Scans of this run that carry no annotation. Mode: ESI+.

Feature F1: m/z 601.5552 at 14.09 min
[268.1471, 4062]  [288.7406, 2349]  [311.3334, 2064]  [322.1142, 1053]  [329.1735, 1081]  [349.8956, 1989]  [352.9906, 6426]  [414.9872, 3997]  [470.9485, 328]  [507.2405, 7368]  [521.4283, 2435]  [545.2753, 10000]  [549.4905, 3872]  [554.2411, 4150]  [556.1775, 4702]  [561.2672, 981]  [570.2666, 615]  [573.3020, 1931]  [583.1906, 8530]

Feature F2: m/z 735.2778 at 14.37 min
[238.8973, 523]  [250.9280, 551]  [276.1570, 446]  [276.9827, 431]  [385.1019, 1781]  [385.9585, 1189]  [386.0729, 451]  [396.7516, 529]  [454.0937, 1006]  [501.1859, 9165]  [502.1387, 4133]  [502.3075, 413]  [503.2065, 1862]  [504.2004, 568]  [518.7679, 657]  [519.1942, 3232]  [520.1653, 3992]  [520.5382, 540]  [523.1174, 1022]  [533.1698, 1492]  [652.5826, 602]  [652.8760, 992]  [653.2770, 7251]  [653.7762, 466]  [654.3129, 10000]  [654.9731, 791]  [655.2428, 1108]  [655.5522, 717]  [656.3005, 1106]  [675.2789, 780]  [700.6470, 801]  [717.5862, 449]  [729.9600, 882]  [731.4776, 559]  [732.4929, 1157]  [733.4326, 720]

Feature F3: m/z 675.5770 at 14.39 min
[201.1779, 1809]  [216.8651, 933]  [283.0844, 2153]  [351.0817, 851]  [388.8967, 10000]  [392.0533, 2476]  [418.9723, 9229]  [419.8609, 385]  [420.0559, 1945]  [441.1781, 3196]  [449.0223, 778]  [449.2453, 1776]  [463.0948, 6333]  [489.1782, 2654]  [503.2422, 7480]  [505.3032, 2086]  [527.1855, 2781]  [532.1196, 4409]  [541.0586, 1755]  [541.2599, 1599]  [542.0493, 1187]  [559.2393, 1017]  [577.3972, 1552]  [589.2400, 588]  [590.9042, 1235]  [592.1987, 301]  [593.3350, 2817]  [615.3654, 2169]  [631.4276, 2615]  [639.3024, 1765]  [645.1758, 915]  [657.3038, 2969]  [657.5934, 3850]  [658.5089, 1884]

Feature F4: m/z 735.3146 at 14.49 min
[267.9279, 4646]  [276.9281, 8892]  [329.1775, 3398]  [346.9278, 4998]  [358.8165, 1764]  [382.9659, 1433]  [386.1732, 1004]  [388.9905, 5762]  [426.3019, 2224]  [435.1103, 1071]  [502.0519, 4749]  [518.2090, 4919]  [533.9939, 2482]  [545.3651, 3572]  [561.1162, 4590]  [578.3675, 7334]  [603.3339, 2754]  [609.3029, 4675]  [615.5549, 8364]  [634.2406, 5562]  [647.3942, 600]  [648.5520, 2700]  [661.3693, 6704]  [673.4153, 6777]  [675.5219, 7910]  [679.3654, 6323]  [688.3964, 1252]  [733.4609, 10000]

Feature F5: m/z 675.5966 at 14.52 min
[323.0222, 5546]  [336.0863, 3801]  [340.9905, 6105]  [365.2404, 3843]  [369.1133, 1722]  [388.9898, 1441]  [389.3582, 475]  [406.2412, 4938]  [418.2023, 10000]  [420.9798, 352]  [431.1107, 838]  [456.9868, 1022]  [461.3031, 8272]  [477.2084, 2341]  [499.0838, 4753]  [523.2663, 1074]  [533.3340, 4155]  [541.1812, 6550]  [549.0516, 1658]  [572.1765, 1988]  [591.1780, 4204]  [595.1168, 1992]  [629.4903, 3564]  [639.3973, 6300]  [656.6157, 1427]  [657.1151, 1788]  [673.7393, 6046]

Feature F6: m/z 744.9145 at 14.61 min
[463.0196, 760]  [547.1784, 724]  [551.1984, 1158]  [607.3661, 451]  [608.1958, 1671]  [609.1155, 466]  [659.3655, 504]  [661.2408, 420]  [661.4937, 574]  [663.2193, 2150]  [663.5759, 3003]  [664.3517, 10000]  [664.6078, 1187]  [665.3870, 2245]  [667.3665, 759]  [675.4594, 3552]  [676.3101, 3030]  [677.4572, 873]  [725.3350, 869]  [726.4922, 349]

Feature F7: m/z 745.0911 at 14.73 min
[318.0844, 923]  [432.0539, 333]  [439.1159, 684]  [463.0771, 3120]  [585.3662, 380]  [599.2404, 312]  [607.6155, 2012]  [608.1345, 512]  [608.4924, 732]  [608.8915, 1206]  [655.2117, 345]  [661.2198, 557]  [663.2404, 793]  [663.7794, 384]  [664.3503, 10000]  [665.0829, 397]  [665.3920, 1740]  [665.4874, 471]  [666.0538, 1174]  [675.2728, 3350]  [688.3026, 460]  [709.4585, 548]  [727.5529, 983]

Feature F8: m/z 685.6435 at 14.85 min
[195.0494, 4775]  [330.2718, 2593]  [399.0228, 6289]  [403.0425, 418]  [427.0217, 5078]  [429.0536, 1682]  [430.1800, 6465]  [469.0842, 5400]  [513.2988, 550]  [515.1334, 6387]  [515.3525, 5415]  [545.3605, 487]  [546.4598, 3762]  [556.1471, 6538]  [559.2095, 4924]  [562.0236, 5166]  [569.2090, 2974]  [584.3040, 5645]  [596.2353, 585]  [599.1473, 3440]  [599.4072, 1586]  [603.3033, 10000]  [624.3943, 1151]  [627.2092, 5723]  [629.3976, 1842]  [639.5225, 4407]  [641.2701, 1084]  [667.4362, 8086]

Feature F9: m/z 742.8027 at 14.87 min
[433.0840, 626]  [463.1460, 930]  [464.0847, 795]  [494.5220, 469]  [502.2088, 613]  [552.1779, 547]  [601.1799, 718]  [607.1781, 1270]  [608.2403, 638]  [629.1783, 1035]  [641.3650, 311]  [663.3289, 10000]  [664.4075, 3682]  [686.1467, 544]  [696.3661, 513]  [728.6157, 2289]

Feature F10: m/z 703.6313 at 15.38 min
[232.9280, 5640]  [285.0532, 3384]  [328.9275, 980]  [387.1153, 1589]  [388.9289, 10000]  [389.0740, 2844]  [390.0217, 2590]  [400.9588, 1876]  [419.0533, 3228]  [419.8337, 927]  [445.0221, 4512]  [469.2139, 3408]  [560.2776, 6025]  [563.3663, 3137]  [564.4476, 2426]  [569.0219, 3474]  [569.3754, 5708]  [570.2410, 1009]  [571.3350, 3611]  [573.2388, 1339]  [577.3951, 997]  [585.3035, 2988]  [597.2408, 2465]  [620.2798, 1904]  [621.4103, 7134]  [623.3028, 2063]  [644.7434, 2129]  [673.4547, 993]  [686.3087, 1777]  [693.7402, 2012]

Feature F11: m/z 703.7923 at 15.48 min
[249.0217, 9150]  [389.9586, 2012]  [412.0204, 2520]  [459.0179, 836]  [461.1212, 663]  [476.7724, 4045]  [505.8967, 10000]  [559.3920, 969]  [563.4622, 5991]  [570.5815, 635]  [607.3953, 1753]  [621.2088, 1387]  [666.2731, 1301]  [667.2728, 2673]  [685.3660, 3469]

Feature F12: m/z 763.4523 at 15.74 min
[562.1366, 325]  [681.2601, 1283]  [681.4419, 490]  [682.3611, 10000]  [682.8794, 377]  [683.1693, 1030]  [683.3601, 1710]

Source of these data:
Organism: Fungi
Mass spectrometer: amaZon X
Preparation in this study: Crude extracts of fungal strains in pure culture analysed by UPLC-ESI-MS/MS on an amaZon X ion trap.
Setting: root endosphere isolate
Material: crude extract of pure fungal culture
Method: UPLC-ESI-MS/MS, amaZon X
Data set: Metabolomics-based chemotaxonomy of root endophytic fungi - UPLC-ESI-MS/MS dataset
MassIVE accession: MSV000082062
